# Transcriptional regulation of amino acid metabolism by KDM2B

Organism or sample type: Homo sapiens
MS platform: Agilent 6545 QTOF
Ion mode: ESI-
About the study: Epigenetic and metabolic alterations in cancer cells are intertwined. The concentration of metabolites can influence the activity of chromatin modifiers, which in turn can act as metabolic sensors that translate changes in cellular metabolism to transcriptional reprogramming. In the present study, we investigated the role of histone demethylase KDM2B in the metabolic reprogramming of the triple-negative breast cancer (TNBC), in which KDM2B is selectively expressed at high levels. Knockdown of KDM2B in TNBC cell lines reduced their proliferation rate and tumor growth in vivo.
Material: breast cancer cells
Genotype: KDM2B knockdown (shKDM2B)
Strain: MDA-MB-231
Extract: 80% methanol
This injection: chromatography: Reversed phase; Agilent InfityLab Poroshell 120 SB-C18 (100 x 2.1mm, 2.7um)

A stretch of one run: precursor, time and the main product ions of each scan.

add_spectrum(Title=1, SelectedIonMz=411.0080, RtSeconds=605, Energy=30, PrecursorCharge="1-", peaks=[(62.0492, 30), (191.0416, 36), (200.9916, 34), (202.0634, 34), (204.8045, 34), (227.0113, 36), (243.0057, 39), (353.0513, 714), (354.0547, 70), (375.0299, 999), (376.0385, 77)])

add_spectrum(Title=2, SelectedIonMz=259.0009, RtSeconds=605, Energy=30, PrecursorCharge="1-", peaks=[(70.1016, 142), (128.0235, 227), (129.0199, 999), (130.0167, 666), (131.0123, 50), (154.9919, 287), (174.9974, 377), (195.0043, 62), (198.9984, 87), (216.0385, 279), (217.0326, 212), (218.9869, 67), (238.9958, 82), (242.0355, 148)])

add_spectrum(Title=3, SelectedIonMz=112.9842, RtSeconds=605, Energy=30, peaks=[(68.9943, 999), (112.9837, 41)])

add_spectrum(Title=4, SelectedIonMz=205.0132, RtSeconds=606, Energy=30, peaks=[(130.0153, 103), (131.0123, 243), (158.0109, 387), (159.0084, 999)])

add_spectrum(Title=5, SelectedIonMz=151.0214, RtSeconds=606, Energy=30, peaks=[(68.9340, 78), (102.8799, 88), (104.0196, 125), (105.0159, 999), (131.0123, 276)])

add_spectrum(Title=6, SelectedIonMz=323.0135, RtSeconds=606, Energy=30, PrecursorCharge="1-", peaks=[(78.9581, 72), (103.1248, 78), (142.9538, 73), (145.1014, 91), (175.0457, 70), (178.9927, 86), (192.9899, 127), (198.9981, 999), (219.0047, 661), (239.0134, 192), (242.9877, 157), (262.9948, 122), (267.9173, 69)])

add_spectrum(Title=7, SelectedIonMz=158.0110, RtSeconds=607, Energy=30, peaks=[(68.0017, 36), (74.0802, 35), (86.9921, 43), (89.0233, 45), (92.9947, 71), (97.0644, 55), (102.9879, 89), (113.0601, 71), (114.9875, 143), (129.0199, 106), (130.0167, 991), (131.0121, 999), (149.0220, 35), (158.0109, 219)])

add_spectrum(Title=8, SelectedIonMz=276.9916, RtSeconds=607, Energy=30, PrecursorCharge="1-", peaks=[(130.0153, 298), (131.0123, 999), (144.0313, 136), (145.0285, 404), (146.0108, 46), (162.9978, 39), (192.9875, 834), (212.9957, 164), (216.9903, 114), (232.0479, 134), (233.0427, 231), (236.9969, 50), (258.0415, 53), (259.0391, 56)])

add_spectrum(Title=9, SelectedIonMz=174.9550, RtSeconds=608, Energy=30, peaks=[(118.9645, 102), (146.9607, 999), (154.9917, 69), (160.9760, 56), (174.9555, 126)])

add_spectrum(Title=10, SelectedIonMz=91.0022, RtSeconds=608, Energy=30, peaks=[(54.9394, 217), (55.1136, 219), (70.4217, 999), (79.7891, 227)])

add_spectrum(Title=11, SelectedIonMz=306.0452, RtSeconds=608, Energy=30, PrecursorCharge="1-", peaks=[(130.0153, 118), (131.0123, 252), (173.0271, 125), (174.0223, 817), (175.0193, 999), (181.0061, 64), (220.9830, 90), (244.0273, 133), (245.0231, 92), (262.0385, 199), (263.0352, 97), (287.0394, 249), (288.0337, 568), (289.0332, 218)])

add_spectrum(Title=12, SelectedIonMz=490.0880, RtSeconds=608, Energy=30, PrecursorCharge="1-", peaks=[(86.0236, 416), (103.0791, 147), (112.0025, 272), (120.0116, 182), (138.9465, 173), (145.9908, 264), (224.1035, 729), (229.1344, 999), (298.1599, 207), (342.1431, 316), (376.1353, 311), (382.1643, 176), (403.6967, 157)])

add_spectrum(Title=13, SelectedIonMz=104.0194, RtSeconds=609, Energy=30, peaks=[(54.7060, 600), (56.9562, 726), (61.9418, 637), (72.3021, 999), (74.8721, 670), (82.8388, 714)])

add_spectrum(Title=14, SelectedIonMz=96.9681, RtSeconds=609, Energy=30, peaks=[(78.9574, 999), (79.9557, 87)])

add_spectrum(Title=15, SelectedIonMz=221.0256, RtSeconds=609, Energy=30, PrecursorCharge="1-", peaks=[(88.0075, 68), (89.0036, 229), (92.9947, 89), (131.0123, 130), (137.0005, 193), (154.9915, 196), (157.0078, 84), (174.0240, 335), (175.0192, 999), (176.0185, 125), (181.0084, 111), (191.0141, 68), (201.0132, 64), (221.0267, 318)])

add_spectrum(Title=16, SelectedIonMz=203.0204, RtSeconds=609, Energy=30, peaks=[(116.9942, 35), (129.0198, 73), (130.0152, 218), (157.0152, 358), (158.0108, 999), (171.1024, 121), (174.0243, 43), (182.9877, 55)])

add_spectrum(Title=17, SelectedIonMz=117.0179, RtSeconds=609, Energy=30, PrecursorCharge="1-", peaks=[(52.9192, 251), (73.0277, 999), (99.9243, 606), (106.1011, 227)])

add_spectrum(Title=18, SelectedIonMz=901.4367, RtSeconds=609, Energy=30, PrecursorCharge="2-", peaks=[(128.0331, 490), (298.1403, 999), (328.1510, 594), (528.2750, 324), (801.8975, 318), (810.4078, 509), (810.9114, 331), (825.4054, 284), (825.9230, 330), (832.4225, 410), (832.9240, 539), (838.4229, 365), (847.4293, 690), (847.9208, 509)])

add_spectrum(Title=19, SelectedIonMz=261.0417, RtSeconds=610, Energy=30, peaks=[(129.0198, 264), (130.0167, 999), (131.0123, 643), (217.0327, 163), (218.0309, 273), (219.0262, 44), (243.0306, 98), (244.0293, 90), (261.0433, 97)])

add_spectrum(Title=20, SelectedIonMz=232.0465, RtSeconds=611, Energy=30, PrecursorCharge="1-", peaks=[(68.9943, 45), (87.0052, 74), (101.0032, 118), (102.0038, 139), (102.9998, 41), (112.9837, 84), (164.9957, 44), (166.9917, 44), (190.9915, 70), (193.0077, 38), (204.9909, 52), (210.9993, 62), (212.9960, 75), (232.0475, 999)])

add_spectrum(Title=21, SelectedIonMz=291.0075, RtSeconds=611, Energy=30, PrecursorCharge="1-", peaks=[(130.0164, 362), (131.0122, 315), (145.0285, 131), (166.9917, 128), (186.9967, 999), (207.0048, 564), (210.9818, 87), (217.0329, 79), (227.0113, 112), (230.9883, 106), (243.0308, 70), (250.9943, 84), (262.0387, 87), (270.9797, 85)])

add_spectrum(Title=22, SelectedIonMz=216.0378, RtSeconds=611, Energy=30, peaks=[(58.9626, 23), (80.9895, 23), (86.0085, 71), (87.0052, 44), (131.0123, 26), (152.9959, 40), (166.9917, 52), (171.1024, 43), (176.9971, 57), (195.0043, 34), (197.0032, 89), (199.0224, 51), (216.0385, 999)])

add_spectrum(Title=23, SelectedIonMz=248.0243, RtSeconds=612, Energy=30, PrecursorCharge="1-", peaks=[(112.9837, 157), (131.0120, 345), (174.0242, 625), (175.0193, 354), (176.9971, 167), (201.0213, 162), (202.0196, 614), (203.0148, 411), (206.9875, 179), (217.0349, 291), (218.0308, 999), (219.0261, 560), (226.9918, 152), (228.9901, 197)])

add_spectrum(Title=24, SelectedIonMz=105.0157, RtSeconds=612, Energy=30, peaks=[(71.9495, 999), (97.7171, 736), (105.0179, 711)])

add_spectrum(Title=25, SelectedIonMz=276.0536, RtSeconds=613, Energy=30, peaks=[(129.0199, 57), (130.0165, 729), (131.0122, 999), (144.0313, 295), (145.0282, 429), (192.9899, 521), (212.9959, 117), (216.9905, 89), (231.0516, 73), (232.0476, 241), (233.0424, 120), (244.0257, 41), (258.0454, 86), (276.0550, 75)])

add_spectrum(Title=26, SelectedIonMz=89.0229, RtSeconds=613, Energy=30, peaks=[(59.0125, 48), (60.9915, 37), (71.0123, 62), (89.0233, 999)])

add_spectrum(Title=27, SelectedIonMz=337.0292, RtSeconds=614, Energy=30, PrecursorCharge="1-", peaks=[(166.9917, 119), (173.0011, 159), (186.9995, 174), (193.0082, 532), (204.9881, 328), (213.0136, 716), (216.9935, 133), (232.9851, 999), (252.9901, 234), (256.9832, 159)])

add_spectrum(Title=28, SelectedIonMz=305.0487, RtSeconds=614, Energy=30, peaks=[(130.0164, 197), (131.0123, 103), (154.9911, 178), (173.0269, 334), (174.0241, 999), (175.0191, 519), (181.0084, 129), (201.0129, 138), (220.9835, 238), (244.0257, 95), (261.0392, 150), (262.0380, 141), (287.0390, 520), (288.0338, 397)])

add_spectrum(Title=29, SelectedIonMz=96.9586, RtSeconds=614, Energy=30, peaks=[(78.9574, 591), (79.9557, 49), (96.9584, 999)])

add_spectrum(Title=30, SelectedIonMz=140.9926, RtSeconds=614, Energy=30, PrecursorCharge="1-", peaks=[(72.1397, 861), (72.9367, 999), (79.4119, 991), (105.1794, 777)])

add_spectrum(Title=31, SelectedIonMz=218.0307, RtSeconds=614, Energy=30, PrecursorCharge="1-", peaks=[(86.0086, 31), (87.0052, 72), (131.0123, 9), (135.0042, 7), (144.0314, 8), (145.0285, 10), (170.9857, 15), (172.0267, 22), (173.0243, 24), (178.9904, 11), (198.9984, 18), (200.0190, 22), (201.0159, 14), (218.0311, 999)])

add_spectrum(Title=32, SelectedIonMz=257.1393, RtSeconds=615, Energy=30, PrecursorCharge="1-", peaks=[(87.0075, 210), (169.1227, 118), (170.9857, 48), (173.0011, 52), (177.1266, 124), (192.9874, 99), (195.1387, 103), (197.0032, 42), (211.1331, 76), (213.0550, 95), (216.9907, 344), (236.9984, 133), (239.1291, 95), (257.1396, 999)])

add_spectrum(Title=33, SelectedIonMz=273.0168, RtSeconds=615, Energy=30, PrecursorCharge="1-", peaks=[(92.9939, 178), (129.0199, 284), (130.0167, 281), (143.0348, 215), (143.8660, 139), (169.0077, 999), (180.9876, 140), (189.0142, 372), (192.9899, 164), (204.9909, 190), (208.9847, 205), (212.9960, 281), (232.9852, 898), (252.9901, 257)])

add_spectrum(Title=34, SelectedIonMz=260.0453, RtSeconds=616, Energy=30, peaks=[(128.0231, 48), (129.0198, 596), (130.0167, 999), (131.0123, 269), (154.9915, 31), (174.9976, 37), (216.0382, 89), (217.0359, 292), (218.0309, 103), (220.9828, 43), (242.0345, 83), (243.0306, 129), (260.0465, 78)])

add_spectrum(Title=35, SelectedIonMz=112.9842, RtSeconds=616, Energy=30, peaks=[(68.9943, 999), (112.9837, 56)])

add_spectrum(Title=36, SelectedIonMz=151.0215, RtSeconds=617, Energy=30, peaks=[(63.0358, 71), (104.0196, 135), (105.0157, 999), (106.0648, 178), (130.9924, 211)])

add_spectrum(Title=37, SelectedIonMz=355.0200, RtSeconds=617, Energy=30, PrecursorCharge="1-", peaks=[(64.9997, 54), (190.9915, 138), (204.9881, 107), (210.9989, 755), (231.0047, 999), (251.0132, 236), (254.9904, 117), (257.7822, 75), (271.0178, 102), (274.9925, 72), (312.0357, 74)])

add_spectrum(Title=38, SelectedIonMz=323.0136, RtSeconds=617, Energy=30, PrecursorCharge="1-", peaks=[(78.9574, 87), (93.8891, 62), (127.0861, 652), (178.9927, 178), (192.9899, 95), (198.9985, 999), (214.9943, 98), (219.0055, 860), (222.9813, 80), (239.0103, 295), (242.9877, 161), (245.1280, 317), (260.3052, 64), (262.9948, 239)])

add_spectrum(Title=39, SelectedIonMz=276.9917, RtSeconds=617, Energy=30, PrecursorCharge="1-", peaks=[(130.0153, 258), (131.0124, 999), (144.0320, 125), (145.0285, 460), (146.0108, 47), (147.0083, 32), (162.9978, 35), (192.9875, 824), (212.9959, 148), (216.9905, 93), (232.0473, 118), (233.0431, 203), (236.9969, 44), (258.0415, 53)])

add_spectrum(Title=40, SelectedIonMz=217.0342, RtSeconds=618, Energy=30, peaks=[(86.0084, 65), (87.0051, 63), (113.0031, 8), (130.0167, 21), (131.0123, 8), (144.0314, 15), (152.9959, 16), (171.0303, 14), (172.0274, 46), (176.9949, 14), (197.0032, 21), (199.0224, 28), (200.0202, 34), (217.0329, 999)])

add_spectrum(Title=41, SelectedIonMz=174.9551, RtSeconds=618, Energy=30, peaks=[(118.9649, 96), (146.9593, 999), (154.9918, 75), (160.9758, 50), (174.9556, 135)])

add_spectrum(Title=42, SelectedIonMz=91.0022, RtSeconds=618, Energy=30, peaks=[(71.9177, 999), (79.0820, 935)])

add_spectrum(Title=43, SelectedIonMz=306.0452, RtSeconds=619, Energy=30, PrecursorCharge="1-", peaks=[(130.0168, 128), (131.0124, 217), (173.0269, 125), (174.0241, 857), (175.0191, 999), (218.0311, 59), (220.9830, 66), (244.0285, 126), (245.0267, 68), (262.0380, 198), (263.0352, 71), (287.0390, 240), (288.0332, 639), (289.0325, 202)])

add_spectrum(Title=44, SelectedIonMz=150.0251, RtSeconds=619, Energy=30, peaks=[(104.0195, 604), (105.0157, 999), (130.0167, 263), (131.0123, 193)])

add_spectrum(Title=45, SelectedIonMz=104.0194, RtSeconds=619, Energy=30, peaks=[(51.8516, 776), (53.8242, 840), (72.3027, 999)])

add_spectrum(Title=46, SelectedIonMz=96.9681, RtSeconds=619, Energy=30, peaks=[(78.9574, 999), (79.9562, 70)])

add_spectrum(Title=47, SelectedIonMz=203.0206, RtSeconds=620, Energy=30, peaks=[(116.9943, 38), (129.0198, 66), (130.0153, 214), (131.0123, 31), (157.0153, 357), (158.0108, 999), (174.0244, 39), (182.9855, 55)])

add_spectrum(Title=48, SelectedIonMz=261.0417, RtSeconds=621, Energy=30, peaks=[(129.0198, 248), (130.0167, 999), (131.0123, 645), (217.0328, 165), (218.0308, 267), (219.0265, 33), (243.0303, 96), (244.0289, 91), (261.0433, 90)])

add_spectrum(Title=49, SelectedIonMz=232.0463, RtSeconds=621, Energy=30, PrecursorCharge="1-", peaks=[(68.9943, 82), (87.0052, 61), (101.0036, 88), (102.0034, 127), (102.9998, 47), (112.9837, 92), (115.9194, 41), (169.0075, 33), (190.9915, 80), (192.9899, 50), (204.9881, 65), (210.9993, 52), (212.9960, 48), (232.0475, 999)])

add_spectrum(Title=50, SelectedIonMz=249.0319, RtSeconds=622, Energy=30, peaks=[(93.0328, 87), (118.9906, 26), (131.0122, 54), (174.0232, 49), (175.0191, 129), (188.9969, 30), (202.0175, 58), (203.0145, 173), (209.0019, 35), (218.0308, 100), (219.0268, 173), (221.0267, 20), (228.9901, 53), (249.0332, 999)])

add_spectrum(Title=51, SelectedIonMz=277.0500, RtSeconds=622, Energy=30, peaks=[(130.0153, 303), (131.0123, 999), (144.0314, 142), (145.0283, 436), (192.9899, 945), (212.9963, 181), (216.9904, 123), (232.0457, 125), (233.0427, 229), (236.9969, 70), (256.9832, 44), (258.0415, 50), (259.0391, 51), (277.0496, 63)])

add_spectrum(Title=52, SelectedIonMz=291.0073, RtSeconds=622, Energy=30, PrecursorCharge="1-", peaks=[(129.0199, 122), (130.0164, 347), (131.0124, 274), (145.0285, 175), (166.9917, 119), (186.9968, 999), (207.0040, 559), (210.9818, 87), (217.0359, 100), (218.0311, 107), (230.9883, 137), (243.0308, 79), (245.0231, 78), (270.9797, 139)])

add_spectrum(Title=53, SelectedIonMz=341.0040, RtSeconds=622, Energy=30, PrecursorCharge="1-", peaks=[(59.8868, 65), (87.0075, 60), (214.9943, 98), (216.9874, 999), (236.9967, 927), (237.9967, 63), (252.3158, 65), (257.0028, 200), (260.9797, 71), (280.9838, 79)])

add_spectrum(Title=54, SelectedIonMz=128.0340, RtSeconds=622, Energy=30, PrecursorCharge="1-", peaks=[(51.4572, 389), (53.2571, 333), (54.0304, 363), (67.1481, 339), (69.4603, 368), (74.5688, 379), (84.5453, 349), (128.0344, 999)])

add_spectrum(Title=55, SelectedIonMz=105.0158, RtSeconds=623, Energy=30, peaks=[(57.2574, 353), (58.8083, 388), (70.8180, 999), (83.0093, 388), (85.1398, 390), (87.3681, 388), (96.2640, 405)])

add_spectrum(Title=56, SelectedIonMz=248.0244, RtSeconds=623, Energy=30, peaks=[(93.0327, 310), (130.0167, 163), (131.0127, 207), (174.0245, 491), (175.0194, 361), (176.9971, 165), (188.9969, 151), (202.0168, 641), (203.0155, 475), (217.0323, 258), (218.0310, 999), (219.0262, 566), (226.9918, 150), (228.9901, 150)])

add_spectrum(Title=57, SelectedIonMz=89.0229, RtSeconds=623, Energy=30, peaks=[(66.6282, 42), (70.6093, 104), (70.9879, 38), (86.0804, 37), (86.3135, 38), (89.0232, 999)])

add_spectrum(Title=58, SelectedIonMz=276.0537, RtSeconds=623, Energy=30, peaks=[(129.0199, 65), (130.0166, 719), (131.0123, 999), (144.0313, 337), (145.0282, 422), (192.9897, 586), (212.9960, 101), (216.9905, 64), (231.0483, 76), (232.0472, 276), (233.0431, 106), (236.9969, 50), (258.0454, 78), (276.0550, 81)])

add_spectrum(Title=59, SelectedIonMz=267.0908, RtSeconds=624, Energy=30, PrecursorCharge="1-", peaks=[(96.9584, 999), (178.9927, 32), (187.1328, 98), (198.9984, 44), (206.9881, 88), (226.9955, 86), (247.0003, 85), (267.0915, 608)])

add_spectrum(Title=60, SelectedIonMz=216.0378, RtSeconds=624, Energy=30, peaks=[(86.0085, 109), (87.0052, 60), (113.0031, 32), (130.0153, 27), (143.1452, 25), (148.9996, 26), (152.9959, 40), (166.9917, 27), (171.1003, 46), (176.9971, 31), (194.9863, 38), (197.0032, 72), (199.0224, 80), (216.0386, 999)])

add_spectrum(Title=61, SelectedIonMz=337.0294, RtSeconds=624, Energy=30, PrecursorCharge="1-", peaks=[(99.0949, 88), (120.9890, 110), (161.0553, 112), (166.9917, 126), (173.0011, 112), (186.9970, 189), (193.0079, 479), (194.0086, 113), (200.9970, 105), (204.9881, 300), (213.0137, 390), (232.9827, 999), (252.9901, 310), (297.0010, 126)])

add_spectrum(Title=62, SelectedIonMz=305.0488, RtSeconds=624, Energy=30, peaks=[(130.0166, 163), (131.0123, 102), (154.9914, 152), (173.0268, 353), (174.0241, 999), (175.0191, 416), (181.0084, 101), (220.9830, 184), (244.0293, 104), (244.9830, 118), (262.0382, 132), (264.9909, 109), (287.0391, 543), (288.0337, 510)])

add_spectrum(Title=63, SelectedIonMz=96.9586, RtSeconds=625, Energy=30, peaks=[(70.4352, 34), (78.9574, 698), (79.9556, 54), (96.9584, 999)])

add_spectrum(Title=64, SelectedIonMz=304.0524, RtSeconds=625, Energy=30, peaks=[(130.0167, 222), (154.9915, 248), (173.0267, 862), (174.0221, 999), (175.0193, 264), (181.0084, 195), (198.9984, 191), (201.0132, 169), (220.9830, 264), (243.0308, 186), (244.9831, 191), (261.0437, 167), (286.0412, 584), (287.0386, 677)])

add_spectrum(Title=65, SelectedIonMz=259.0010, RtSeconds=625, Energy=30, peaks=[(128.0234, 198), (129.0197, 999), (130.0166, 689), (131.0123, 88), (154.9912, 177), (174.9972, 401), (192.9899, 60), (195.0043, 66), (198.9984, 66), (216.0383, 266), (217.0321, 179), (238.9958, 89), (241.0379, 69), (242.0343, 187)])

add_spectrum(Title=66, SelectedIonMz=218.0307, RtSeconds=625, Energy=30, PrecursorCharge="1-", peaks=[(71.0969, 8), (86.0087, 27), (87.0052, 69), (130.0153, 7), (131.0123, 6), (144.0314, 5), (170.9857, 15), (172.0271, 23), (173.0248, 25), (178.9927, 7), (198.9984, 18), (200.0184, 20), (201.0159, 15), (218.0311, 999)])

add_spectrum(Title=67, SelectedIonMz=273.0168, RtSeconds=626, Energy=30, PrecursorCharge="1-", peaks=[(75.9880, 137), (92.9947, 131), (129.0199, 434), (130.0167, 336), (142.9910, 237), (148.9996, 148), (169.0077, 999), (180.9876, 177), (189.0142, 349), (192.9899, 205), (204.9881, 213), (212.9989, 243), (232.9821, 820), (252.9901, 165)])

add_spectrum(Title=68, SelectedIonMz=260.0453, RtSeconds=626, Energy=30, peaks=[(128.0231, 36), (129.0199, 622), (130.0153, 999), (131.0123, 302), (154.9917, 39), (174.9970, 45), (216.0387, 105), (217.0327, 271), (218.0308, 107), (220.9830, 33), (242.0342, 70), (243.0304, 144), (260.0462, 76)])

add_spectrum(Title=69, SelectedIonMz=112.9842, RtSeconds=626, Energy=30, peaks=[(68.9943, 999), (112.9837, 33)])

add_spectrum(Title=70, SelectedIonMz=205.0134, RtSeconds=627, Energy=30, peaks=[(130.0153, 103), (131.0123, 246), (158.0108, 362), (159.0084, 999), (175.0191, 34)])

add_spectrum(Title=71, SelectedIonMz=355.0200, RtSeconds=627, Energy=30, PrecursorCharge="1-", peaks=[(62.0705, 52), (190.9915, 91), (191.9238, 56), (204.9881, 125), (210.9992, 651), (231.0052, 999), (234.9819, 63), (251.0094, 181), (270.9797, 91), (348.7318, 58)])

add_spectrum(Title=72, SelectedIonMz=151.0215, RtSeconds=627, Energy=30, peaks=[(71.9709, 154), (72.9816, 76), (105.0158, 999), (122.9501, 116), (130.0167, 87), (131.0123, 260)])

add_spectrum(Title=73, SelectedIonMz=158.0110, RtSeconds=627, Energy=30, peaks=[(76.9502, 33), (86.9929, 35), (89.0233, 37), (92.9947, 48), (97.0282, 69), (102.9869, 99), (113.0589, 68), (114.9875, 164), (129.0199, 83), (130.0166, 856), (131.0123, 999), (158.0112, 226)])

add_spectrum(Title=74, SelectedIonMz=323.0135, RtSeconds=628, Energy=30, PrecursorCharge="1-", peaks=[(78.9574, 82), (178.9927, 129), (192.9899, 111), (198.9984, 999), (214.9943, 84), (216.9905, 88), (219.0055, 861), (222.9813, 66), (236.9934, 61), (239.0127, 306), (242.9877, 236), (259.0193, 82), (262.9948, 137), (282.9779, 88)])

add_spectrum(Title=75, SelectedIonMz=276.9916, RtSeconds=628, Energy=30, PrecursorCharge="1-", peaks=[(130.0152, 296), (131.0123, 999), (144.0317, 136), (145.0284, 423), (146.0108, 45), (192.9874, 761), (212.9956, 177), (216.9905, 73), (232.0468, 111), (233.0428, 193), (236.9969, 89), (256.9832, 38), (258.0415, 33), (259.0391, 53)])

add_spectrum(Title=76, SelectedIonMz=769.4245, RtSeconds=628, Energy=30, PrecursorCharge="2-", peaks=[(226.1579, 360), (238.1567, 936), (270.1481, 258), (480.2876, 220), (624.3322, 312), (624.8325, 355), (680.8762, 304), (681.3820, 194), (730.9128, 181), (739.4218, 999), (739.9151, 855), (740.4134, 217), (754.4271, 556), (754.9160, 464)])

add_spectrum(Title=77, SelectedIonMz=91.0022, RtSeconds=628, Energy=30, peaks=[(52.6247, 467), (53.6120, 463), (71.1117, 999), (74.4511, 400), (82.2534, 428), (85.6803, 530)])

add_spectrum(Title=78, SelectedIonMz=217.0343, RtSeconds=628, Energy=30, peaks=[(86.0084, 68), (87.0050, 63), (130.0153, 14), (131.0123, 9), (144.0314, 18), (152.9959, 15), (156.1270, 7), (156.9909, 10), (172.0270, 43), (176.9949, 15), (197.0032, 23), (199.0224, 13), (200.0196, 39), (217.0329, 999)])

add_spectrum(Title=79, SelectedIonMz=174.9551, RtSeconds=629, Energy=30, peaks=[(118.9647, 93), (146.9609, 999), (154.9913, 127), (160.9757, 64), (174.9553, 115)])

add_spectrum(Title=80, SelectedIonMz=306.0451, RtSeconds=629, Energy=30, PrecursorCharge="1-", peaks=[(130.0165, 123), (131.0125, 198), (173.0269, 135), (174.0244, 999), (175.0193, 937), (181.0084, 80), (220.9830, 74), (244.0259, 129), (245.0231, 80), (262.0384, 161), (263.0352, 93), (287.0394, 244), (288.0337, 747), (289.0324, 225)])

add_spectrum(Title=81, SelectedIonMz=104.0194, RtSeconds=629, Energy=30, peaks=[(67.6293, 709), (72.0880, 999), (98.9743, 799)])

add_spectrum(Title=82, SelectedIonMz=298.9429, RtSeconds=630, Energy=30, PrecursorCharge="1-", peaks=[(79.9557, 19), (98.9537, 17), (104.0437, 9), (187.8220, 8), (195.0069, 10), (214.9913, 28), (218.9869, 11), (231.8130, 10), (238.9923, 32), (258.9995, 16), (298.9427, 999)])

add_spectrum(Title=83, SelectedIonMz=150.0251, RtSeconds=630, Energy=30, peaks=[(72.9355, 170), (99.0247, 86), (104.0193, 578), (105.0159, 999), (122.9501, 110), (130.0167, 217), (131.0123, 451)])

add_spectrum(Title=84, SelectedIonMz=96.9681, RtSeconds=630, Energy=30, peaks=[(78.9574, 999), (79.9558, 90)])

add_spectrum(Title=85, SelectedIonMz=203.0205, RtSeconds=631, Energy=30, peaks=[(116.9945, 31), (129.0198, 70), (130.0167, 222), (157.0152, 341), (158.0109, 999), (174.0240, 46), (182.9857, 63)])

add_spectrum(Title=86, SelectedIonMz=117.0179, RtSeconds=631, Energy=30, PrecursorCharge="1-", peaks=[(70.1016, 999), (73.0277, 854), (91.1017, 220), (99.9243, 362)])

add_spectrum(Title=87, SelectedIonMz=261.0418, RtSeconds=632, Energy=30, peaks=[(129.0198, 260), (130.0167, 999), (131.0123, 630), (217.0327, 165), (218.0309, 254), (219.0262, 40), (243.0306, 97), (244.0290, 97), (261.0433, 97)])

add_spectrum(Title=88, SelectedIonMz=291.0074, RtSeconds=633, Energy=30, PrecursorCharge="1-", peaks=[(129.0199, 72), (130.0155, 338), (131.0123, 229), (145.0285, 108), (166.9917, 95), (186.9972, 999), (204.9881, 106), (207.0039, 371), (210.9993, 98), (218.0311, 100), (230.9883, 154), (250.9943, 74), (262.0387, 82), (270.9797, 71)])

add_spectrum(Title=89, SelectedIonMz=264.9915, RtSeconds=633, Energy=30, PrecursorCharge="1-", peaks=[(68.9943, 450), (102.9998, 90), (112.9837, 999), (130.0153, 58), (131.0120, 250), (132.0194, 67), (133.0164, 195), (204.9909, 85), (216.9905, 100), (218.0311, 72), (219.0267, 130), (224.9974, 125), (244.9830, 158), (264.9901, 160)])

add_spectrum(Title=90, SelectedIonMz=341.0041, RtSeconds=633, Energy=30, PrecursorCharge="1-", peaks=[(164.9334, 38), (216.9904, 968), (232.9824, 64), (236.9966, 999), (238.0002, 45), (254.9865, 45), (257.0028, 121), (260.9797, 100), (280.9838, 89)])

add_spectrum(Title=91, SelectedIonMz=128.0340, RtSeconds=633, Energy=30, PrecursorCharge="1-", peaks=[(50.4162, 377), (71.2581, 999), (115.0998, 356), (128.0344, 998)])
